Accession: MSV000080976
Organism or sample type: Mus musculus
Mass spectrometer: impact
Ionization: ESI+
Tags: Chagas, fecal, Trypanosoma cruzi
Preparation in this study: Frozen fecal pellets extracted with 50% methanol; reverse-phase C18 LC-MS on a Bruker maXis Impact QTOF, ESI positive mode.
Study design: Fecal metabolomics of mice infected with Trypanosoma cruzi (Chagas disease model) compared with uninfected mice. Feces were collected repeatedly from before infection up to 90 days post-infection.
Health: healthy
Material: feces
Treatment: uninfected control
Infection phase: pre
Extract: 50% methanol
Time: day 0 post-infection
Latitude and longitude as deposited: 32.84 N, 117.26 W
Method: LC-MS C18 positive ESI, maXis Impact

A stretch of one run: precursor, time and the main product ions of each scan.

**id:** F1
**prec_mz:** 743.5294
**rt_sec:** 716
m/e|Relative intensity
117.0970|0.76
389.2534|0.64
409.2719|0.76
438.2920|0.82
447.2952|0.77
467.3116|0.89
496.3303|0.71
621.4197|0.59
679.4662|0.58
725.5084|0.60
737.5075|0.77
740.2484|0.68
740.5034|1.00
740.8430|0.61

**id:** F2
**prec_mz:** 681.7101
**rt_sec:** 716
m/e|Relative intensity
157.1093|0.06
158.9695|0.05
175.1373|0.05
431.2833|0.06
463.2910|0.05
467.3131|0.07
482.3208|0.06
496.3228|0.06
504.3338|0.05
525.3563|0.06
555.3628|0.07
678.4419|0.08
679.4637|0.06
681.7103|1.00

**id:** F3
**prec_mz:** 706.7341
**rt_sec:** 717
m/e|Relative intensity
226.9547|0.10
438.2854|0.09
554.3726|0.09
692.4680|0.09
692.7161|0.16
702.9806|0.08
703.2319|0.14
703.4739|0.42
703.7238|0.71
703.9749|0.71
704.2247|0.33
704.4774|0.31
704.9813|0.16
706.7347|1.00

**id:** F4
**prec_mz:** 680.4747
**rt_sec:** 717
m/e|Relative intensity
117.0987|0.26
175.1380|0.18
405.2495|0.19
417.2680|0.18
496.3351|0.19
505.3402|0.27
511.3400|0.25
512.3406|0.19
547.3626|0.19
554.3764|0.18
583.3971|0.19
677.4138|1.00
678.4171|0.57
680.4671|0.18

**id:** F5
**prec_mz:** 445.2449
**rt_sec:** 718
m/e|Relative intensity
90.9818|0.08
158.9710|0.09
175.0423|0.05
176.0698|0.05
318.0664|0.05
341.2073|0.07
399.2430|0.25
400.2307|0.08
443.3064|0.12
443.3388|0.22
445.2456|1.00

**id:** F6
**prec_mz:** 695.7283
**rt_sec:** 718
m/e|Relative intensity
117.0968|0.09
226.9568|0.14
438.2961|0.09
496.3388|0.10
681.4597|0.16
681.7128|0.13
681.9560|0.12
692.4673|0.66
692.7167|0.94
692.9716|0.89
693.2207|0.48
693.4690|0.30
693.7184|0.09
695.7276|1.00

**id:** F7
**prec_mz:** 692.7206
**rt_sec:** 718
m/e|Relative intensity
226.9581|0.16
409.2696|0.14
409.7744|0.11
431.2878|0.12
438.2907|0.10
467.3118|0.13
496.3326|0.11
496.8340|0.11
547.3688|0.11
554.3765|0.11
584.3891|0.10
689.4524|0.10
690.4658|0.15
692.7191|1.00

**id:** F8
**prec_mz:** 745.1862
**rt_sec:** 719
m/e|Relative intensity
380.2517|0.07
409.2730|0.08
438.2939|0.09
438.7934|0.05
447.2975|0.06
467.3152|0.08
467.8156|0.04
496.3337|0.09
505.3398|0.06
525.3541|0.06
563.3793|0.04
679.4641|0.06
737.5061|0.07
745.1859|1.00

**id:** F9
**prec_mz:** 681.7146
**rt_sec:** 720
m/e|Relative intensity
117.0980|0.06
175.1367|0.04
409.2684|0.06
460.2967|0.04
467.3144|0.08
496.3276|0.05
511.3403|0.04
518.3546|0.04
525.3563|0.04
554.3795|0.04
554.8853|0.04
678.4187|0.06
679.4611|0.09
681.7113|1.00

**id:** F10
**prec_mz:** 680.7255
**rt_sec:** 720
m/e|Relative intensity
117.0977|0.40
175.1383|0.41
226.9580|0.51
380.2518|0.38
438.2949|0.47
467.3134|0.42
533.3610|0.38
563.3785|0.37
583.3981|0.44
585.3919|0.35
677.4215|1.00
678.4078|0.74
678.4612|0.45
680.7242|0.50

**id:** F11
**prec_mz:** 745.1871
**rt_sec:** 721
m/e|Relative intensity
380.2518|0.06
389.2562|0.05
409.2743|0.07
438.2954|0.08
447.2971|0.07
467.3152|0.08
496.3356|0.08
505.3418|0.07
525.3572|0.07
554.3748|0.05
621.4257|0.05
679.4658|0.06
737.5071|0.07
745.1863|1.00

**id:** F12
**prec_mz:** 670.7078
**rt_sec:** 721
m/e|Relative intensity
87.0499|0.05
117.0960|0.07
158.9693|0.05
226.9570|0.06
367.2300|0.05
409.2710|0.05
447.2914|0.05
453.2990|0.04
496.3426|0.05
504.3325|0.05
554.3790|0.05
667.2172|0.05
667.4406|0.10
670.7054|1.00
